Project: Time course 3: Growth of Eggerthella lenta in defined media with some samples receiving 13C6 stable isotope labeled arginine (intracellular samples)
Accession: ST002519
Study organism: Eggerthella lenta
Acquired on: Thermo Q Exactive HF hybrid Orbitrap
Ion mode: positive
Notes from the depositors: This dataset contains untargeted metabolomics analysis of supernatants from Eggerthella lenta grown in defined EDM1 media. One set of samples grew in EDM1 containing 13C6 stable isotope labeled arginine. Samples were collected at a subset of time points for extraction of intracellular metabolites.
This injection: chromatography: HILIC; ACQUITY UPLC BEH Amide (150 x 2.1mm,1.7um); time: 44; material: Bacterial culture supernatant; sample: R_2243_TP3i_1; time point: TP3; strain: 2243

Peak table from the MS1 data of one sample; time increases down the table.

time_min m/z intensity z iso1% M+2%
4.47 343.2120 4.4e4 - - -
4.48 215.1054 9.6e4 - - -
4.48 363.7901 5.0e4 - - -
4.49 182.9410 7.0e4 - - -
4.49 161.9735 4.3e4 - - -
4.50 195.1859 1.0e5 - - -
4.50 217.0980 6.8e4 - - -
4.50 276.8973 5.7e4 - - -
4.50 213.9743 4.3e4 - - -
4.51 144.1021 6.2e5 - - -
4.51 285.8939 5.6e5 - - -
4.51 289.8894 4.1e5 - - -
4.51 136.0620 3.2e5 - - -
4.51 141.9525 2.4e5 - - -
4.51 182.9758 2.1e5 - - -
4.51 226.0904 2.0e5 - - -
4.51 98.9722 1.5e5 - - -
4.51 197.1684 1.1e5 - - -
4.51 197.0014 9.0e4 - - -
4.51 357.8240 6.7e4 - - -
4.51 115.9795 6.3e4 - - -
4.51 366.7984 5.4e4 - - -
4.52 141.9900 9.1e4 - - -
4.52 198.1744 7.6e4 - - -
4.52 434.8220 6.7e4 - - -
4.52 183.0012 6.6e4 - - -
4.52 90.0915 4.6e4 - - -
4.52 156.1384 4.3e4 - - -
4.54 182.9978 8.9e4 - - -
4.54 290.2693 6.2e4 - - -
4.54 181.1701 5.7e4 - - -
4.55 196.1871 7.2e4 - - -
4.56 197.1679 1.1e5 - - -
4.56 88.9685 4.9e4 - - -
4.56 404.8166 4.9e4 - - -
4.57 214.0295 2.3e5 - - -
4.57 143.1180 6.3e4 - - -
4.57 309.8956 4.3e4 - - -
4.58 407.8241 6.3e4 - - -
4.58 223.0544 6.2e4 - - -
4.58 214.1271 5.6e4 - - -
4.59 73.0762 3.6e5 - - -
4.59 125.0712 3.1e5 - - -
4.59 214.0604 1.3e5 - - -
4.59 74.0847 8.7e4 - - -
4.59 182.9390 6.8e4 - - -
4.59 109.0762 4.7e4 - - -
4.60 196.1210 7.2e4 - - -
4.60 161.1035 6.4e4 - - -
4.60 196.1526 6.1e4 - - -
4.60 118.0678 5.4e4 - - -
4.60 165.1139 4.9e4 - - -
4.60 328.8928 4.2e4 - - -
4.61 130.1593 4.6e5 1 9 -
4.61 192.1599 4.2e5 1 9 -
4.61 129.9588 2.0e5 - - -
4.61 154.0865 1.2e5 - - -
4.61 113.0711 1.1e5 - - -
4.61 198.1961 8.1e4 - - -
4.61 179.0644 4.5e4 - - -
4.61 135.1019 4.5e4 - - -
4.61 275.2778 4.5e4 - - -
4.62 122.0966 7.0e5 1 7 -
4.62 880.6360 1.1e5 - - -
4.62 60.0576 6.4e4 - - -
4.62 154.1229 5.4e4 - - -
4.63 214.2114 4.5e4 - - -
4.64 99.0137 6.7e4 - - -
4.64 866.6202 6.7e4 1 70 -
4.65 329.9188 2.0e5 - - -
4.66 233.1221 5.7e4 - - -
4.66 304.9024 5.1e4 - - -
4.67 198.1770 3.1e5 - - -
4.67 196.1615 2.9e5 - - -
4.67 326.9206 2.6e5 - - -
4.67 182.9764 2.3e5 - - -
4.67 182.9777 2.2e5 - - -
4.67 303.9044 1.2e5 - - -
4.67 181.9933 1.1e5 - - -
4.67 332.9119 9.7e4 - - -
4.67 432.8231 6.1e4 - - -
4.67 231.1030 5.2e4 - - -
4.67 137.9986 5.1e4 - - -
4.67 195.9937 4.7e4 - - -
4.67 184.1338 4.5e4 - - -
4.67 72.9373 7.8e5 - - -
4.67 288.8919 3.2e5 - - -
4.67 214.0338 2.8e5 - - -
4.67 274.2744 2.2e5 - - -
4.67 214.1441 1.8e5 - - -
4.67 197.1683 1.0e5 - - -
4.67 230.2479 8.8e4 - - -
4.67 96.0445 8.7e4 - - -
4.67 196.1182 6.8e4 - - -
4.67 70.9420 6.7e4 - - -
4.67 300.2021 5.3e4 - - -
4.67 277.8605 5.1e4 - - -
4.67 208.1700 4.7e4 - - -
4.68 182.9405 7.1e4 - - -
4.69 143.9594 7.4e5 - - -
4.69 327.9188 1.3e5 - - -
4.69 140.9669 7.8e4 - - -
4.69 217.0980 6.0e4 - - -
4.69 141.1025 6.0e4 - - -
4.69 141.9719 5.2e4 - - -
4.69 121.0650 5.1e4 - - -
4.70 371.1092 5.0e4 - - -
4.70 71.9712 4.3e4 - - -
4.71 141.9526 2.5e5 - - -
4.71 182.1907 2.5e5 - - -
4.71 392.7928 1.5e5 - - -
4.71 431.8243 8.2e4 - - -
4.71 366.7984 6.2e4 - - -
4.71 73.0843 5.1e4 - - -
4.72 246.8625 5.5e5 - - -
4.72 214.1483 3.2e5 - - -
4.72 264.8735 2.0e5 - - -
4.72 158.9726 1.5e5 - - -
4.72 116.1435 1.4e5 - - -
4.72 538.7235 1.2e5 - - -
4.72 244.8672 8.0e4 - - -
4.72 214.0498 7.8e4 - - -
4.72 214.1334 7.4e4 - - -
4.72 99.0138 7.0e4 - - -
4.72 78.0423 5.4e4 - - -
4.72 195.1502 5.3e4 - - -
4.72 262.1650 4.9e4 - - -
4.72 438.3795 4.3e4 - - -
4.73 111.9685 2.3e5 - - -
4.73 187.9850 4.8e4 - - -
4.74 72.9373 7.6e5 - - -
4.74 433.8198 2.8e5 - - -
4.74 134.0814 7.1e4 - - -
4.74 233.1218 5.7e4 - - -
4.74 300.2024 5.0e4 - - -
4.75 246.2430 9.6e4 - - -
4.75 322.2858 6.1e4 - - -
4.76 214.1193 8.8e4 - - -
4.77 214.9773 9.2e4 - - -
4.77 213.2079 8.7e4 - - -
4.77 419.7753 6.8e4 - - -
4.77 145.1054 5.7e4 - - -
4.78 214.0673 2.2e5 - - -
4.78 114.9643 9.6e4 - - -
4.79 72.9373 7.5e5 1 3 -
4.79 141.9537 2.4e5 - - -
4.79 96.9720 2.0e5 - - -
4.79 117.0852 1.0e5 - - -
4.79 583.3776 8.8e4 - - -
4.79 155.9745 5.8e4 - - -
4.79 165.1139 5.5e4 - - -
4.80 286.8922 2.9e5 - - -
4.80 157.1702 1.1e5 - - -
4.80 144.1134 9.1e4 - - -
4.80 226.0127 8.7e4 - - -
4.80 405.8246 8.1e4 - - -
4.80 144.9889 6.0e4 - - -
4.80 214.0531 5.5e4 - - -
4.80 224.9886 4.9e4 - - -
4.81 305.8998 7.6e5 1 9 -
4.81 137.0460 1.5e5 - - -
4.81 74.1087 6.9e4 - - -
4.81 196.1446 4.8e4 - - -
4.81 168.9199 4.7e4 - - -
4.81 101.0711 4.7e4 - - -
4.81 206.0481 4.5e4 - - -
4.81 143.1544 4.4e4 - - -
4.81 64.0160 4.3e4 - - -
4.82 167.0932 2.4e5 - - -
4.82 182.9760 2.1e5 - - -
4.82 214.1157 1.4e5 - - -
4.82 139.9959 9.1e4 - - -
4.82 183.0312 8.0e4 - - -
4.82 209.9460 6.7e4 - - -
4.82 181.1336 6.6e4 - - -
4.82 194.1182 4.8e4 - - -
4.82 165.1391 4.2e4 - - -
4.83 198.1769 2.6e5 - - -
4.83 359.8191 2.6e5 - - -
4.83 218.2121 2.0e5 - - -
4.83 214.0291 1.8e5 - - -
4.83 364.7980 1.4e5 - - -
4.83 196.1836 9.3e4 - - -
4.83 195.1233 8.7e4 - - -
4.83 114.9672 7.7e4 - - -
4.83 248.8631 6.0e4 - - -
4.83 540.3311 4.8e4 - - -
4.83 233.1219 4.8e4 - - -
4.83 193.1343 4.6e4 - - -
4.83 196.1173 4.6e4 - - -
4.83 60.0447 5.8e5 - - -
4.83 160.1083 3.2e5 - - -
4.83 182.9931 2.1e5 - - -
4.83 104.0707 1.3e5 - - -
4.83 464.7233 9.5e4 - - -
4.83 197.1685 9.5e4 - - -
4.83 200.0744 6.4e4 - - -
4.83 306.2279 6.2e4 - - -
4.83 309.8955 4.6e4 - - -
4.84 99.9481 5.9e4 - - -
4.84 227.2198 4.6e4 - - -
4.85 214.1122 1.7e5 - - -
4.86 110.0202 6.1e5 - - -
4.86 182.9686 5.9e4 - - -
4.87 198.1962 8.3e4 - - -
4.87 60.0576 8.3e4 - - -
4.87 151.0967 4.8e4 - - -
4.87 142.0005 4.4e4 - - -
4.88 217.0980 6.6e4 - - -
4.88 200.0745 6.6e4 - - -
4.89 348.2383 6.6e4 - - -
4.89 518.3175 5.2e4 - - -
4.89 371.3274 5.2e4 - - -
4.89 651.6801 4.7e4 - - -
4.89 314.0146 4.4e4 - - -
4.90 141.9896 8.2e4 - - -
4.90 228.2323 5.9e4 - - -
4.90 536.7278 5.0e4 - - -
4.90 128.0821 4.9e4 - - -
4.91 214.0673 1.6e5 - - -
4.92 72.0809 7.8e5 - - -
4.92 125.1075 5.1e5 1 10 -
4.92 84.0809 2.5e5 - - -
4.92 141.9524 2.1e5 - - -
4.92 144.0810 1.4e5 - - -
4.92 141.9277 8.0e4 - - -
4.92 182.9403 7.1e4 - - -
4.93 102.0915 3.7e5 - - -
4.93 141.9640 2.5e5 - - -
4.93 99.0918 1.4e5 - - -
4.93 100.1154 1.2e5 - - -
4.93 215.1054 1.2e5 - - -
4.93 137.9878 1.1e5 - - -
4.93 317.2800 9.2e4 - - -
4.93 182.9703 5.5e4 - - -
4.93 316.7973 4.8e4 - - -
4.93 156.1385 4.7e4 - - -
4.94 100.1076 7.3e4 - - -
4.94 60.0573 6.0e4 - - -
4.95 72.9373 7.1e5 - - -
4.95 271.2021 6.4e4 - - -
4.95 116.9518 4.8e4 - - -
4.95 114.9353 4.6e4 - - -
4.95 394.3529 4.4e4 - - -
4.95 214.0296 2.5e5 - - -
4.95 101.1093 8.4e4 - - -
4.95 159.0268 5.7e4 - - -
4.95 505.7498 5.2e4 - - -
4.95 258.8860 4.8e4 - - -
4.95 129.0660 4.4e4 - - -
4.97 178.1441 6.4e5 1 9 -
4.97 313.1948 6.8e4 - - -
4.97 233.1220 6.2e4 - - -
4.97 141.9529 2.4e5 - - -
4.97 140.9669 7.9e4 - - -
4.97 76.0395 7.8e4 - - -
4.97 562.3439 7.0e4 - - -
4.97 216.1599 6.9e4 - - -
4.97 217.0980 6.7e4 - - -
4.97 94.0653 5.4e4 - - -
4.97 313.9291 5.1e4 - - -
4.97 109.0762 4.7e4 - - -
4.97 631.9916 4.3e4 - - -
4.97 226.1924 4.3e4 - - -
4.98 143.9593 5.4e5 - - -
4.98 89.5069 2.9e5 - - -
4.98 100.9321 2.6e5 - - -
4.98 96.9611 1.4e5 - - -
4.98 675.8188 9.3e4 - - -
4.98 389.2541 8.4e4 3 114 -
4.98 98.0137 8.1e4 - - -
4.98 224.9886 7.2e4 - - -
4.98 109.0225 7.1e4 - - -
4.98 640.7974 5.3e4 - - -
4.98 213.9750 4.7e4 - - -
4.98 343.2121 4.3e4 - - -
4.99 60.0446 6.5e5 - - -
4.99 198.1770 2.9e5 - - -
4.99 196.1594 2.4e5 - - -
4.99 318.7926 2.3e5 - - -
4.99 303.1742 2.2e5 1 30 -
4.99 214.0603 1.1e5 - - -
4.99 121.0762 1.1e5 - - -
4.99 172.1529 9.0e4 - - -
4.99 314.8500 8.3e4 - - -
4.99 269.2229 6.6e4 - - -
4.99 112.0758 4.7e4 - - -
4.99 168.9199 4.7e4 - - -
5.00 196.1615 2.6e5 - - -
5.00 154.9905 2.1e5 - - -
5.00 183.9853 1.4e5 - - -
5.00 146.0814 1.1e5 - - -
5.00 183.0320 6.8e4 - - -
5.00 241.2281 6.6e4 - - -
5.00 313.1436 6.3e4 - - -
5.00 562.8459 5.2e4 - - -
5.00 272.9031 4.9e4 - - -
5.00 137.9985 4.6e4 - - -
5.01 343.2958 1.1e5 - - -
5.01 214.1193 9.7e4 - - -
5.01 693.4290 6.1e4 - - -
5.02 99.0139 1.2e5 - - -
5.02 214.1227 6.7e4 - - -
5.03 60.0447 6.6e5 - - -
5.03 60.0810 2.2e5 - - -
5.03 141.9685 7.5e4 - - -
5.03 80.0496 5.0e4 - - -
5.04 61.0109 1.3e5 - - -
5.04 140.9668 6.9e4 - - -
5.04 182.9978 6.7e4 - - -
5.04 684.8236 6.0e4 - - -
5.04 214.0534 5.8e4 - - -
5.04 73.0843 5.6e4 - - -
5.04 133.9271 5.4e4 - - -
5.04 90.0415 4.6e4 - - -
5.05 214.0708 2.8e5 - - -
5.05 214.9728 1.5e5 - - -
5.05 214.2041 5.1e4 - - -
5.05 214.2110 4.5e4 - - -
5.06 60.0576 9.3e4 - - -
5.06 214.1122 3.0e5 - - -
5.06 214.1441 2.5e5 - - -
5.06 603.0431 6.6e4 - - -
5.07 334.2230 4.5e5 1 17 -
5.07 99.0139 1.1e5 - - -
5.07 218.1749 9.2e4 - - -
5.07 338.0519 7.5e4 - - -
5.07 226.1445 5.8e4 - - -
5.07 182.9405 5.1e4 - - -
5.07 223.0545 4.3e4 - - -
5.08 113.1637 1.2e5 - - -
5.08 77.9989 9.0e4 - - -
5.09 60.0446 7.7e5 - - -
5.09 110.5219 8.8e4 - - -
5.09 112.0870 5.1e4 - - -
5.10 73.0649 3.0e5 - - -
5.10 198.1769 2.3e5 - - -
5.10 182.9777 1.6e5 - - -
5.10 196.1207 7.3e4 - - -
5.10 219.0482 6.0e4 - - -
5.10 336.8034 5.1e4 - - -
5.11 127.0980 2.0e5 - - -
5.11 122.9641 5.1e4 - - -
5.12 214.1159 1.5e5 - - -
5.12 345.8948 4.9e4 - - -
5.12 151.0966 4.4e4 - - -
5.13 117.1105 5.1e4 - - -
5.14 214.1470 3.6e5 1 12 -
5.14 196.1806 2.5e5 - - -
5.14 214.0288 2.1e5 - - -
5.14 112.9560 1.4e5 - - -
5.14 628.3836 8.2e4 2 65 -
5.14 74.1082 7.9e4 - - -
5.14 175.1192 7.8e4 - - -
5.14 184.5400 7.8e4 - - -
5.14 141.9901 7.3e4 - - -
5.14 606.3698 6.9e4 - - -
5.14 214.1310 6.9e4 - - -
5.14 617.7188 6.5e4 - - -
5.14 213.9751 5.6e4 - - -
5.14 106.0500 4.6e4 - - -
5.14 129.0660 4.5e4 - - -
5.15 110.0202 7.6e5 - - -
5.15 72.9373 5.8e5 - - -
5.15 88.1122 2.0e5 - - -
5.15 120.1036 1.7e5 - - -
5.15 83.0605 1.5e5 - - -
5.15 117.1024 1.2e5 - - -
5.15 97.0762 8.3e4 - - -
5.15 198.1959 8.0e4 - - -
5.15 196.2205 7.9e4 - - -
5.15 202.1437 6.0e4 - - -
5.15 217.0981 5.8e4 - - -
5.15 141.1025 4.3e4 - - -
5.16 197.1684 1.2e5 - - -
5.16 196.1836 9.4e4 - - -
5.16 141.9675 6.8e4 - - -
5.16 196.1522 6.5e4 - - -
5.17 90.0551 3.8e5 - - -
5.17 125.0712 1.8e5 - - -
5.17 97.5145 1.4e5 - - -
5.17 140.9667 5.8e4 - - -
5.18 163.9907 1.2e5 - - -
5.18 101.0711 4.4e4 - - -
5.19 85.0761 4.4e5 - - -
5.19 141.9275 5.5e4 - - -
5.20 75.1000 6.6e5 - - -
5.20 214.0335 3.2e5 - - -
5.20 650.3964 6.8e4 - - -
5.20 196.1876 6.8e4 - - -
5.20 214.2115 4.7e4 - - -
5.20 276.8972 4.6e4 - - -
5.21 694.4225 6.7e4 - - -
5.21 228.2323 5.4e4 - - -
5.22 157.0974 4.3e4 - - -
5.22 214.1089 3.7e5 - - -
5.22 143.9592 3.5e5 - - -
5.22 198.1769 2.5e5 - - -
5.22 60.0576 1.0e5 - - -
5.22 125.0905 7.4e4 - - -
